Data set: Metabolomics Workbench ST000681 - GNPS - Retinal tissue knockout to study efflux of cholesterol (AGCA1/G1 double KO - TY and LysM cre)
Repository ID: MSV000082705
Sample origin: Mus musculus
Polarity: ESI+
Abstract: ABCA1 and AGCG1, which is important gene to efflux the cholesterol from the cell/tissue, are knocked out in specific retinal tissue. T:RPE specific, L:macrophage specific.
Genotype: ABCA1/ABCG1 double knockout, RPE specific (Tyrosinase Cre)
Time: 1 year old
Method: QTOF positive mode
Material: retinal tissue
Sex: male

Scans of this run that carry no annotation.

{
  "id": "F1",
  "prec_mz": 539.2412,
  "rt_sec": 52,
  "ms2": [[539.240,1000],[518.313,80],[501.285,117],[443.244,25],[435.157,302],[427.232,36],[418.221,55],[415.212,213],[281.138,25],[135.080,17]]
}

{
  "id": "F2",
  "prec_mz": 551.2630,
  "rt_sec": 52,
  "ms2": [[551.264,392],[539.241,1000],[501.288,57],[491.124,167],[453.167,382],[435.157,98],[415.213,77]]
}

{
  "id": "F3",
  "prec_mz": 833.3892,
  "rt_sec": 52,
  "ms2": [[833.385,239],[551.268,454],[551.145,136],[539.237,715],[491.124,272],[453.168,582],[437.194,194],[435.156,115],[419.184,1000],[415.209,49]]
}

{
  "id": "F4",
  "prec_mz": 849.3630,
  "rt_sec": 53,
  "ms2": [[849.368,252],[833.393,95],[551.264,75],[539.240,84],[453.167,164],[437.193,282],[435.159,1000],[419.183,323],[417.217,113],[416.213,129]]
}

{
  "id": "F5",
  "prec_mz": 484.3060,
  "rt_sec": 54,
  "ms2": [[484.307,796],[456.266,772],[456.171,1000],[450.282,58],[450.152,120],[433.180,346],[394.095,73],[381.110,642],[163.075,52],[88.113,712]]
}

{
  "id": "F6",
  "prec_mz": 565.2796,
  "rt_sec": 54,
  "ms2": [[565.282,1000],[509.218,150],[484.307,399],[456.268,284],[456.174,354],[450.148,39],[433.175,108],[394.085,28],[381.111,195],[59.063,159]]
}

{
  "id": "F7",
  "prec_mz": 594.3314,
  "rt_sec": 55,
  "ms2": [[594.334,1000],[565.278,990],[538.273,75],[509.220,126],[484.307,234],[456.264,145],[456.173,198],[433.178,48],[381.109,112],[88.113,90]]
}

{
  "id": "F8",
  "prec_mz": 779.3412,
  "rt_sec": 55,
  "ms2": [[779.341,247],[594.331,755],[565.283,292],[538.267,65],[509.218,49],[484.309,62],[456.173,48],[437.193,1000],[381.113,74],[365.136,779]]
}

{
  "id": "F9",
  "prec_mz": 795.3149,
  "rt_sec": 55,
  "ms2": [[795.313,57],[779.343,189],[594.332,237],[565.281,84],[453.168,1000],[437.195,790],[381.111,326],[365.138,582]]
}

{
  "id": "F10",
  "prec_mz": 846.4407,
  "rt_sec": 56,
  "ms2": [[846.447,115],[594.337,57],[453.169,465],[437.195,144],[432.239,281],[415.212,1000],[381.112,101],[365.137,76],[281.139,95],[119.087,109]]
}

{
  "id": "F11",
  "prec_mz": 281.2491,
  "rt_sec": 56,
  "ms2": [[281.246,53],[151.028,387],[150.027,314],[149.023,224],[135.081,195],[133.065,1000]]
}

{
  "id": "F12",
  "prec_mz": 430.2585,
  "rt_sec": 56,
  "ms2": [[413.189,145],[317.117,1000],[300.264,425],[281.143,166],[279.123,157],[151.028,143],[133.065,568],[119.086,141],[115.076,135],[88.113,672]]
}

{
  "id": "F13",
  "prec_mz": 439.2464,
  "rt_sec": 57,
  "ms2": [[439.248,224],[430.252,431],[413.199,273],[317.117,1000],[300.263,504],[281.136,163],[279.125,240],[261.111,176],[133.065,462],[119.086,927]]
}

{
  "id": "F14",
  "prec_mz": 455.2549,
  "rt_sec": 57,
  "ms2": [[455.255,1000],[439.198,399],[430.255,97],[413.200,36],[317.115,99],[300.262,83],[261.113,40],[59.063,497]]
}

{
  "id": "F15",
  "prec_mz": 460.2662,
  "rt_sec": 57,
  "ms2": [[460.265,87],[455.255,1000],[455.169,998],[443.237,73],[439.201,172],[425.236,88],[415.215,58],[309.171,74],[135.081,112],[119.087,182]]
}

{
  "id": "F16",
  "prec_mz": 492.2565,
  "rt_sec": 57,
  "ms2": [[492.260,195],[460.268,218],[455.257,818],[455.171,1000],[443.231,65],[439.200,193],[425.231,150],[317.116,81],[309.173,96],[88.114,67]]
}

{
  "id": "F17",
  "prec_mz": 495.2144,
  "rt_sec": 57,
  "ms2": [[495.213,1000],[492.270,68],[475.294,31],[460.268,57],[455.252,225],[455.168,216],[443.248,31],[439.201,45],[435.154,36],[425.232,33]]
}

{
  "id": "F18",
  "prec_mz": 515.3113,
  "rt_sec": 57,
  "ms2": [[515.312,842],[495.215,1000],[492.259,46],[455.255,125],[455.169,139],[435.164,42],[59.063,231]]
}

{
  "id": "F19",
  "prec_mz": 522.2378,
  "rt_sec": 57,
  "ms2": [[522.241,182],[515.314,699],[505.225,76],[495.215,487],[455.257,54],[455.171,64],[449.149,1000],[393.087,359],[337.024,83],[260.993,42]]
}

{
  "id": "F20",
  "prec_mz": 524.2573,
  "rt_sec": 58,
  "ms2": [[524.260,195],[522.241,103],[515.312,282],[495.214,192],[451.164,1000],[449.149,715],[395.102,203],[393.088,277],[337.024,79],[331.129,98]]
}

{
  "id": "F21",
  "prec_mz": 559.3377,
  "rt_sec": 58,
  "ms2": [[559.336,136],[524.264,151],[515.311,151],[495.213,118],[451.165,1000],[449.150,358],[395.102,268],[393.088,134],[387.191,81],[331.131,156]]
}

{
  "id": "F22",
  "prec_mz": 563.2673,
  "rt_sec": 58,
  "ms2": [[563.269,283],[559.341,223],[524.266,158],[515.314,110],[495.226,104],[451.164,1000],[449.153,306],[395.103,249],[393.086,117],[331.131,146]]
}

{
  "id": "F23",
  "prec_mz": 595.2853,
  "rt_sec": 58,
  "ms2": [[595.286,157],[563.272,383],[559.335,192],[524.260,153],[515.316,152],[451.166,1000],[449.149,314],[395.104,240],[393.089,117],[317.117,265]]
}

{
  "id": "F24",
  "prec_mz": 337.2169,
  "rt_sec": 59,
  "ms2": [[337.215,782],[299.259,545],[299.223,69],[281.248,68],[274.275,1000],[263.236,55],[256.263,71],[187.111,53],[133.065,174],[59.063,564]]
}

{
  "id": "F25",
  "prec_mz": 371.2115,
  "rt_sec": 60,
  "ms2": [[337.215,464],[337.134,114],[315.138,96],[299.260,152],[274.274,239],[185.133,119],[175.013,61],[159.117,52],[157.099,89],[59.063,1000]]
}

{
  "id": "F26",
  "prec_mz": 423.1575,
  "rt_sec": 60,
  "ms2": [[423.159,1000],[406.164,46],[399.336,130],[399.200,343],[371.197,138],[343.131,321],[337.217,60],[317.116,70],[287.066,76],[227.047,43]]
}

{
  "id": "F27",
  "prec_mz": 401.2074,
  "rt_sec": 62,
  "ms2": [[401.207,173],[365.137,849],[343.155,238],[318.302,589],[256.266,102],[163.074,1000],[133.066,104],[89.117,115],[88.114,332],[59.063,335]]
}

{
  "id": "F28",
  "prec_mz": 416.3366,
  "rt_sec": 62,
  "ms2": [[416.338,442],[401.214,113],[399.196,356],[365.138,454],[343.141,371],[318.300,259],[163.076,197],[135.080,129],[120.089,506],[119.085,1000]]
}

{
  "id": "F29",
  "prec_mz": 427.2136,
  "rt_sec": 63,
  "ms2": [[416.337,781],[416.218,1000],[401.218,128],[399.196,709],[365.137,422],[343.133,581],[318.300,269],[287.069,155],[119.086,272],[59.063,621]]
}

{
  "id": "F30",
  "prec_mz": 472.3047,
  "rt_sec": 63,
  "ms2": [[435.157,1000],[427.237,110]]
}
